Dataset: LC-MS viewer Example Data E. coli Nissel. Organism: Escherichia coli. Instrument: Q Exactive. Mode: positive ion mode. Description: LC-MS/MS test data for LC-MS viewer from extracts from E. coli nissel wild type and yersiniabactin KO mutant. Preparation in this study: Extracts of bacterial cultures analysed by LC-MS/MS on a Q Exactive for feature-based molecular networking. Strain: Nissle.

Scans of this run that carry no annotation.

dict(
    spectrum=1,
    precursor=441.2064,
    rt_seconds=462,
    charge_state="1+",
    mz=np.array([441.2015, 311.1465, 251.1258, 237.1103, 235.1311, 211.0952, 197.0780, 195.0994, 193.0839, 181.0841, 179.0679, 137.0570, 125.0204, 123.0805, 123.0416, 121.0624, 90.9769]),
    y=np.array([202, 185, 229, 338, 67, 59, 145, 66, 83, 122, 106, 311, 48, 65, 999, 86, 87])
)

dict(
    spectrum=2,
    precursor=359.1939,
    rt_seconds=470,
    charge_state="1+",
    mz=np.array([359.1919, 341.1809, 315.2026, 244.1653, 197.0773, 159.9980, 137.0575, 123.0415, 115.0052, 104.0086]),
    y=np.array([999, 160, 116, 17, 13, 102, 14, 47, 10, 62])
)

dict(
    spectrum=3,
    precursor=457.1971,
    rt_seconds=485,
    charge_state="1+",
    mz=np.array([440.0252, 417.7677, 327.1396, 267.1187, 253.1040, 223.0926, 211.0938, 197.0782, 195.0995, 193.0840, 181.0829, 179.0676, 165.0510, 164.0802, 137.0571, 132.1696, 125.8749, 123.0415, 121.0623, 91.9386]),
    y=np.array([59, 56, 69, 93, 100, 61, 103, 252, 87, 86, 110, 107, 80, 55, 999, 53, 48, 913, 285, 47])
)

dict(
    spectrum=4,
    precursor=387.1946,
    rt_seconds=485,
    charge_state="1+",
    mz=np.array([387.1945, 331.1305, 275.0677, 231.0779, 175.0155, 101.0598, 83.0493]),
    y=np.array([161, 999, 158, 79, 632, 49, 149])
)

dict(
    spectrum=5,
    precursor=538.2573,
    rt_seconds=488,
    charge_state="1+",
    mz=np.array([470.6636, 470.2733, 452.2596, 365.4208, 352.8727, 331.1855, 315.3429, 289.1749, 188.0293, 165.0137, 153.0977, 147.0025, 104.9923, 104.0082, 97.0650, 94.9480, 93.9537]),
    y=np.array([63, 734, 440, 57, 62, 306, 57, 65, 202, 92, 47, 354, 999, 537, 72, 46, 45])
)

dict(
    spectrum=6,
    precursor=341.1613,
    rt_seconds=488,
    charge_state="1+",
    mz=np.array([341.1565, 273.1437, 237.1094, 211.0939, 209.0786, 193.0831, 183.0630, 179.0675, 137.0573, 123.0417, 121.0621, 97.0649]),
    y=np.array([311, 999, 73, 75, 100, 107, 64, 70, 140, 242, 56, 44])
)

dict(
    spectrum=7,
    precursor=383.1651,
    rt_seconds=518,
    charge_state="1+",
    mz=np.array([383.1599, 309.1316, 295.1513, 253.1416, 253.1042, 237.1097, 221.1151, 197.0785, 195.0988, 193.0831, 181.0833, 179.1058, 179.0676, 164.0807, 163.0727, 151.0727, 137.0573, 135.0777, 123.0809, 123.0416, 121.0623, 84.9097]),
    y=np.array([364, 76, 181, 118, 361, 234, 91, 66, 137, 98, 135, 80, 245, 183, 110, 96, 941, 323, 107, 999, 935, 52])
)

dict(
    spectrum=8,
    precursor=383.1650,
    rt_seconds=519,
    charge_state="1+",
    mz=np.array([350.9912, 309.1329, 295.1504, 253.1042, 237.1095, 235.0968, 211.0944, 209.0787, 197.0777, 195.0992, 193.0833, 181.0833, 179.0678, 165.0525, 164.0804, 151.0727, 137.0573, 135.0779, 123.0798, 123.0416, 121.0621, 97.0640, 77.0883]),
    y=np.array([72, 67, 190, 344, 202, 68, 116, 71, 112, 142, 102, 96, 228, 76, 88, 94, 967, 267, 72, 999, 827, 80, 55])
)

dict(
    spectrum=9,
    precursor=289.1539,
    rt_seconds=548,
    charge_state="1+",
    mz=np.array([289.1536, 220.9348, 90.9767]),
    y=np.array([153, 313, 999])
)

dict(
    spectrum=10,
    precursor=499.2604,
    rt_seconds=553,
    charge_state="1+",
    mz=np.array([481.2483, 369.1900, 351.1780, 309.1670, 295.1519, 267.1210, 253.1028, 251.1253, 237.1105, 235.1304, 226.9516, 214.0488, 197.0789, 195.0998, 193.0833, 181.0835, 179.0680, 177.0881, 165.0902, 158.9641, 153.0914, 147.0804, 137.0573, 123.0416, 121.0626, 111.0808, 90.9767]),
    y=np.array([115, 46, 46, 45, 96, 40, 58, 46, 175, 77, 279, 44, 84, 93, 74, 77, 96, 47, 46, 258, 46, 999, 181, 363, 75, 49, 291])
)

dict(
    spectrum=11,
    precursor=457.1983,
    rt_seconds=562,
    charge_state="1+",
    mz=np.array([457.1921, 369.1899, 327.1432, 269.1357, 267.1210, 253.1050, 237.1099, 235.1319, 197.0787, 195.0995, 193.0840, 181.0833, 179.0678, 165.0520, 163.0742, 137.0571, 123.0416, 121.0623, 106.8850]),
    y=np.array([85, 69, 75, 81, 73, 154, 77, 67, 212, 67, 105, 141, 168, 117, 80, 654, 999, 281, 55])
)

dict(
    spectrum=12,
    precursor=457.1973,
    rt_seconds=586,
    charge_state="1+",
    mz=np.array([457.1924, 443.4070, 412.2508, 327.1432, 311.1487, 310.3079, 295.1507, 267.1205, 253.1044, 251.1260, 237.1100, 230.2571, 221.1159, 211.0939, 207.0992, 197.0785, 195.0994, 193.0840, 191.8888, 187.0258, 184.8889, 181.0834, 179.0673, 165.0526, 164.0797, 153.0517, 148.1326, 137.0572, 123.0799, 123.0416, 121.0622, 111.0801, 93.0838]),
    y=np.array([79, 66, 62, 112, 67, 75, 109, 138, 91, 90, 142, 70, 74, 72, 70, 293, 138, 98, 61, 53, 67, 166, 231, 161, 57, 94, 71, 815, 110, 999, 307, 67, 51])
)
